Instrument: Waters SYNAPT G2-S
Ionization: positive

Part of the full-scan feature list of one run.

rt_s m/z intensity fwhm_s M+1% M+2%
59 326.9192 2.0e2 7 - -
59 395.8920 1.5e2 8 - -
59 194.9371 1.5e2 13 - -
59 455.9197 1.4e2 6 - -
61 250.8784 6.2e2 12 - -
61 435.0702 4.6e2 6 - -
61 162.0207 4.0e2 11 - -
61 280.0933 3.5e2 23 - -
61 304.1501 2.9e2 11 - -
61 310.9447 2.7e2 8 - -
61 325.9203 2.3e2 9 - -
61 265.8997 1.6e2 7 - -
61 201.9547 1.4e2 7 - -
61 183.9191 1.2e2 10 - -
62 361.0497 1.3e3 6 - -
62 270.9502 9.2e2 7 - -
62 345.0772 4.4e2 4 - -
62 187.9744 4.3e2 4 - -
62 286.9214 3.0e2 7 - -
62 364.9992 2.6e2 5 - -
62 297.9262 2.0e2 7 - -
62 412.9274 1.7e2 8 - -
62 272.8610 1.6e2 10 - -
63 277.9693 1.2e3 4 - -
63 306.9938 1.2e3 6 - -
63 231.9645 8.8e2 4 - -
63 321.9683 8.6e2 4 - -
63 285.9255 8.5e2 6 - -
63 288.9839 7.2e2 4 - -
63 172.9740 5.3e2 6 - -
63 130.9321 4.3e2 22 - -
63 259.9705 4.3e2 8 - -
63 353.9855 3.8e2 8 - -
63 143.9493 3.7e2 7 - -
63 195.9202 3.4e2 6 - -
63 241.9276 2.5e2 6 - -
63 166.9753 2.4e2 3 - -
63 254.9710 2.1e2 5 - -
63 361.9617 2.0e2 6 - -
63 177.9094 1.9e2 7 - -
